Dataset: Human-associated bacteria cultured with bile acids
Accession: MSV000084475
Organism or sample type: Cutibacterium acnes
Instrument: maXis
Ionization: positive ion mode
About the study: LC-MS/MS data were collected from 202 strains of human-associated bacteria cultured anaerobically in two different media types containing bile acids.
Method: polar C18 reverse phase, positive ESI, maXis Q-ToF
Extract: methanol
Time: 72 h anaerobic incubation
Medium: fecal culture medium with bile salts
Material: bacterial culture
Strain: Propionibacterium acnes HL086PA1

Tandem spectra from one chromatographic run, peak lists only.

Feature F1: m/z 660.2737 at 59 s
97.0277=10
115.0379=8
133.0481=11
200.1275=13
210.1150=7
218.1375=8
229.1264=6
246.1334=100
247.1377=12
378.1740=12

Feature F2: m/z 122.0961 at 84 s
77.0376=57
78.0376=6
79.0538=67
91.0563=10
94.0471=6
95.0480=10
103.0535=66
105.0446=19
105.0694=100
106.0718=10

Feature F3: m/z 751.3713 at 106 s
147.1137=16
171.0770=18
226.0821=13
244.1697=20
301.1908=42
460.1880=12
469.2843=15
581.0379=11
654.2668=11
751.3676=100

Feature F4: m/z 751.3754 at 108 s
226.1230=11
244.1590=10
301.1829=19
352.1598=9
359.0881=13
380.1516=12
451.1938=21
526.3118=12
632.2104=9
751.3744=100

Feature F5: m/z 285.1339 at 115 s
82.0521=33
83.0589=38
110.0716=100
120.0790=79
129.1001=16
199.0884=15
212.1171=64
257.1368=18
268.1117=16
285.1374=52

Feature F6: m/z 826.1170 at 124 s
188.0706=24
205.0949=10
622.0290=100
623.0295=11

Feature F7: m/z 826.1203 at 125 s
146.0597=6
188.0700=44
205.0976=16
622.0297=100
623.0323=15

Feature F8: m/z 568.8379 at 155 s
136.0751=57
217.1332=100
229.1534=30
230.1125=30
235.1438=56
245.1285=50
270.1183=59
365.2156=26
399.2280=36
439.7269=29

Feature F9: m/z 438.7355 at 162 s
86.0981=21
116.0716=15
183.1498=77
187.1080=17
188.0717=83
205.0961=16
211.1428=78
212.1459=15
229.1549=100
324.2335=22

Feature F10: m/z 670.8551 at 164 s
136.0749=28
173.1291=46
201.1231=91
217.1342=19
245.1276=17
270.1193=22
300.1912=100
521.2593=23
634.3323=91
635.3322=34

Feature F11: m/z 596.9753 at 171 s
120.0811=26
147.0738=27
155.0811=50
173.1283=100
174.1302=31
201.1242=69
217.1320=43
244.1323=77
245.1292=39
300.1887=43

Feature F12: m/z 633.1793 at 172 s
153.0201=3
177.0552=2
303.0850=9
325.0687=3
331.1005=17
377.0511=4
483.1093=8
487.1194=3
631.1653=3
633.1791=100

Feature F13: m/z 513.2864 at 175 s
86.0973=15
120.0805=22
126.0570=14
171.1479=28
209.0950=11
245.1129=100
342.1806=20
455.2642=19
472.2954=13
486.2807=13

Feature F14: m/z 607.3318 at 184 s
211.1409=9
213.0913=19
213.1614=15
217.1306=14
230.1136=100
245.1237=12
252.1308=9
337.2256=27
338.2257=10
365.2097=9

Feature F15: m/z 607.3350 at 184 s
136.0746=17
183.1502=17
185.1664=15
213.0875=9
213.1589=18
230.1128=100
231.1179=14
252.1313=10
337.2236=33
365.2173=19

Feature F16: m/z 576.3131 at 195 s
120.0821=20
147.0759=71
173.1275=19
183.1536=23
201.1223=29
212.1009=23
244.1287=100
245.1317=34
263.1075=16
300.1919=53

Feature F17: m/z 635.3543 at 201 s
86.0964=11
136.0754=100
181.0965=46
231.1672=14
241.0808=6
264.1306=7
275.1011=10
292.1287=39
293.1287=9
421.1669=12

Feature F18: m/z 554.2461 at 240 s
178.9068=2
220.1437=2
241.8867=2
285.1899=2
387.7506=2
518.2168=4
519.2233=3
536.2350=14
537.2416=10
554.2469=100

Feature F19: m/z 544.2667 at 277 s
159.1198=8
164.9326=6
219.0250=7
251.9603=7
289.9953=6
315.1496=6
392.8779=6
500.8814=6
510.3560=8
544.2740=100

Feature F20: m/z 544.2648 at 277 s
171.0771=10
199.1202=12
228.1600=12
270.9080=13
278.8283=11
298.1231=10
308.9187=11
351.8833=10
474.7917=12
544.2725=100

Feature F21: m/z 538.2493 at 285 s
282.8936=12
298.8618=11
325.1696=15
384.9354=12
407.8762=11
446.3244=11
471.1582=11
502.2310=25
521.2357=18
538.2510=100

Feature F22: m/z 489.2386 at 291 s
80.9474=100
431.2752=82
432.2832=30
433.2916=17
447.2439=58
449.2949=16
453.2618=66
463.2366=22
465.2512=40
466.2581=48

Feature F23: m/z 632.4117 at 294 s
355.2629=100
356.2672=28
373.2739=21
374.2758=4
431.2768=21
432.2798=6
447.2424=20
465.2521=20
483.2687=6

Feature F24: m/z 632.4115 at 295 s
355.2628=100
356.2682=24
373.2742=34
374.2786=8
431.2766=42
432.2788=8
447.2399=19
465.2527=22
466.2564=7
483.2588=14

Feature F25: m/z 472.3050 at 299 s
226.1705=9
254.2125=10
295.2516=9
355.2613=15
431.2740=80
432.2828=21
442.1353=12
453.2617=16
465.2499=12
472.3084=100

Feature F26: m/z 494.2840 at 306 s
190.9173=9
195.1396=6
223.0910=9
326.9682=7
329.0631=9
361.1611=7
422.9063=7
429.0484=7
465.2449=11
494.2868=100

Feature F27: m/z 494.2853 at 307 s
90.9793=8
149.1301=7
220.9317=9
259.0361=9
259.8924=9
303.0870=9
361.2207=10
393.2036=8
412.9459=8
494.2858=100

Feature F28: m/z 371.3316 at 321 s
168.9350=10
213.1604=10
227.1720=9
240.1874=11
247.1251=10
266.9657=10
268.2649=100
296.8558=12
355.2636=23
356.2669=10

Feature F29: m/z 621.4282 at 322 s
244.8682=12
371.9699=12
393.9743=18
413.9812=11
455.9902=19
475.9932=11
477.9860=30
540.0059=100
558.0195=24
621.4214=37

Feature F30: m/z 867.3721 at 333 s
437.1882=12
453.1678=100
454.1690=28
455.1641=19

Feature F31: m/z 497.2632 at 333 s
143.0019=7
255.9112=7
265.0740=13
286.0075=7
352.1986=10
383.1079=9
431.8114=9
437.1920=100
438.2013=32
439.1965=14

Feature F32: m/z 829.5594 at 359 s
184.0745=18
415.2855=14
435.2524=8
436.2470=6
437.1931=29
437.2644=100
438.1988=7
438.2664=31
829.5620=6

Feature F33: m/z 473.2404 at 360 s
80.9476=49
307.1171=8
397.2668=8
415.2836=100
416.2851=31
434.2935=13
437.2600=42
438.2707=11
467.2560=9
473.2379=22

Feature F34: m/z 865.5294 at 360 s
80.9470=19
357.2876=6
437.2608=33
438.2701=7
473.2404=100
474.2426=32
474.3759=5
475.2355=26
476.2308=11
812.9769=4

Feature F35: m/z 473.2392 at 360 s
80.9481=100
395.2381=16
413.2491=24
415.2812=70
416.2853=22
431.2498=26
437.2581=65
438.2717=28
449.2514=27
467.2725=21

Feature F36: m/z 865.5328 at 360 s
80.9476=19
200.9743=4
357.2774=9
437.2690=24
438.2683=13
473.2388=100
474.2439=19
475.2348=37
476.2424=12

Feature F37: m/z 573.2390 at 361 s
186.9165=12
416.2839=15
435.2437=8
437.2670=100
438.2697=24
449.2616=10
455.2685=10
505.2585=21
506.2551=12
529.2401=15

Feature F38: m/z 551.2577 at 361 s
121.0612=9
358.2856=8
415.2801=10
437.2646=100
437.8891=9
438.2652=17
457.2144=8
505.2417=8
505.2664=8
516.2221=15

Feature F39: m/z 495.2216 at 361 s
158.9588=6
193.9424=6
300.8251=7
301.2115=6
363.1420=6
437.2650=100
438.2706=13
449.2612=10
455.2730=16
495.2214=8

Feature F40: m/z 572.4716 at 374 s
84.0798=10
101.0731=13
212.9737=9
308.1050=10
315.0244=10
366.7781=10
459.2549=11
569.3118=9
570.8502=18
572.4643=100

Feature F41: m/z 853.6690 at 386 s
86.0975=26
190.9507=14
200.9515=19
266.2855=15
378.9086=31
670.6116=61
671.6198=61
794.6055=100
795.6043=65
796.6094=28

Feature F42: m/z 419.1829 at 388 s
83.0614=11
135.0779=10
184.0728=26
201.1673=11
203.0454=12
221.0543=12
244.8498=10
253.1258=10
317.2038=13
419.1857=100

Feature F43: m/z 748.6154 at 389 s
124.9986=8
144.0642=8
184.0736=100
184.8850=8
282.2812=9
336.9272=8
343.2188=11
570.5223=13
605.5490=15
606.5522=16

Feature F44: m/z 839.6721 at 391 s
184.0715=100
226.9516=22
430.9130=23
655.6203=33
656.5874=29
657.5869=50
778.6016=27
780.5908=27
781.5753=14
837.6724=14

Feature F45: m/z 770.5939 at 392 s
184.0751=100
204.0918=25
226.9536=64
357.2726=13
377.2411=16
430.8390=13
589.6028=16
710.5031=22
712.5155=24
767.4803=16

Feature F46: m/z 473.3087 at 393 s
96.9924=5
128.9524=10
140.0679=9
198.1285=8
200.9472=18
226.1476=5
285.1732=7
415.2961=12
453.2851=6
473.3068=100

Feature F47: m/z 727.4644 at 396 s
184.0732=100
542.4857=8
727.4693=18

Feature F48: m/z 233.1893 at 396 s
79.0565=8
122.1046=7
125.0910=8
147.1136=8
149.0736=8
159.0780=8
160.0716=8
217.1581=77
218.1603=14
233.1871=100

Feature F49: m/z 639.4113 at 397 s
86.0972=6
194.1171=7
200.9508=8
249.1781=5
264.2646=9
298.9703=5
326.9985=5
573.2388=5
636.3920=6
639.4089=100

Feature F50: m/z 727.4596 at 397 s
168.0084=4
184.0724=100
184.8844=5
185.0780=4
542.4690=7
727.4589=21

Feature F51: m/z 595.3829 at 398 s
119.0875=8
184.8914=16
201.0787=8
226.9491=8
252.8749=14
258.9961=8
293.1674=8
320.8588=15
321.8661=14
595.3823=100

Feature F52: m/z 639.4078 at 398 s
125.0070=11
150.0682=10
158.9640=11
252.8765=10
264.2688=41
265.2753=14
342.8267=10
353.1693=11
614.0658=10
639.4071=100

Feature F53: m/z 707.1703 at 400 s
85.1034=5
90.9749=7
184.0734=100
185.0784=17
226.9476=13
252.8737=5
269.2914=5
282.2826=7
349.0231=5
707.1665=29

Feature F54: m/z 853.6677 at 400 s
86.0972=31
184.0719=38
204.0876=14
292.3020=20
378.9161=17
670.6110=94
671.6085=39
794.6068=100
795.6041=78
853.6757=71

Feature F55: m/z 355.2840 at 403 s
82.9440=7
90.9748=12
101.0396=11
116.0563=6
137.0673=8
147.1156=10
175.1403=8
211.1365=6
231.1228=6
355.2803=100

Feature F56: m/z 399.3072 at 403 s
136.0862=8
184.0788=23
185.0737=8
211.0622=7
212.1967=7
214.9682=7
264.2697=20
311.2899=7
357.1457=8
399.3072=100

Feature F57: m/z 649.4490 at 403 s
200.9560=12
252.2695=12
253.8672=11
264.2706=23
265.2838=12
271.9020=11
274.0817=13
377.2485=15
554.3613=12
649.4556=100

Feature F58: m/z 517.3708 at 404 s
81.0703=9
174.9485=7
177.0554=8
186.8885=8
202.9014=6
264.2648=6
284.2691=14
315.2082=13
432.4121=8
517.3696=100

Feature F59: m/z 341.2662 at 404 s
83.0879=9
93.0688=6
98.1026=12
107.0903=7
111.0876=7
121.1007=11
132.9856=7
162.1441=7
222.2308=7
341.2648=100

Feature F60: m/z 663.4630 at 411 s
190.9225=10
200.9555=20
252.2637=18
264.2713=100
265.2725=13
282.2708=12
320.8603=13
458.2227=12
631.6358=10
663.4627=95

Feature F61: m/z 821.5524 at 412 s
184.0729=100
185.0776=12
764.5999=6
821.5546=17

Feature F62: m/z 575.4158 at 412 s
90.9746=10
135.1129=10
173.0207=9
204.9857=11
216.9455=10
347.7856=8
437.1920=13
439.2758=9
446.3062=10
575.4141=100

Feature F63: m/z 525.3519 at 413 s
89.0589=5
212.1739=5
252.8693=8
284.8291=5
320.8740=6
329.1327=6
522.6008=7
523.2692=6
523.6062=6
525.3536=100

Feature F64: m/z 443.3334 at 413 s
128.9514=7
197.0633=4
228.1204=2
264.8563=3
305.0920=6
327.2275=3
359.0363=3
387.1402=3
441.2253=5
443.3322=100

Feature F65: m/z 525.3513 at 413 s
191.1143=11
252.8781=18
255.0408=10
283.2693=18
320.8696=22
420.4237=9
458.2435=11
522.5873=21
523.2216=10
525.3499=100

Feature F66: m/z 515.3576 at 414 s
84.0642=9
113.0648=9
174.9575=9
252.8756=12
266.8867=8
283.2674=22
457.2701=9
512.5079=11
513.5057=9
515.3505=100

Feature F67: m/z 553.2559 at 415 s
80.9440=4
90.9753=5
147.0089=3
200.9508=2
226.9518=3
311.2901=3
419.1873=5
550.6318=12
551.6321=5
553.2537=100

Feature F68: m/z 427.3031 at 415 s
90.9760=100
109.0988=8
115.0386=8
120.0853=13
158.9638=51
184.8892=14
384.2547=9
424.4050=11
425.2888=10
427.3033=73

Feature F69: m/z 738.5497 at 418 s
104.1090=3
158.9652=3
164.0090=5
184.0748=31
200.9512=6
226.9531=3
735.5040=4
736.5070=5
736.5566=3
738.5482=100

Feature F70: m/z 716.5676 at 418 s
184.0742=45
252.2655=27
264.2687=100
265.2671=21
282.2824=15
310.9321=11
378.9121=11
518.4961=19
577.5271=9
698.5619=9

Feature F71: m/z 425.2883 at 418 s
90.9779=31
135.0798=14
151.0016=16
154.1036=18
158.9596=15
167.1006=14
184.8855=11
235.1256=19
315.1105=13
425.2928=100

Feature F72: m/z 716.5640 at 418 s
174.9523=11
184.0726=61
200.9524=15
252.2661=22
264.2697=100
265.2736=19
282.2782=11
518.4854=22
519.4990=9
536.5072=15

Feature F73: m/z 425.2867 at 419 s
90.9765=45
135.1138=52
195.0014=52
239.0925=44
264.2665=52
288.1399=44
290.9624=43
411.4580=47
423.2628=68
425.2820=100

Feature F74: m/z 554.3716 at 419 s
80.9482=12
158.9654=20
216.9201=13
226.9499=25
287.0619=10
311.2969=10
437.2603=9
550.6208=13
551.6374=29
554.3720=100

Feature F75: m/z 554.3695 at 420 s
200.9503=9
216.9205=29
226.9492=31
252.2603=10
264.2743=27
283.2617=10
311.2854=19
551.6408=17
552.6381=17
554.3735=100

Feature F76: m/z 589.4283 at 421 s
145.0176=4
252.8749=6
296.0747=5
298.9119=6
320.8633=3
346.2348=4
556.2934=4
586.5076=4
587.5529=43
589.4271=100

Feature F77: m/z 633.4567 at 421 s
90.9759=14
158.9630=72
226.9505=100
228.9459=9
264.2679=62
265.2698=16
278.3392=7
282.2775=17
631.4480=10
633.4508=45
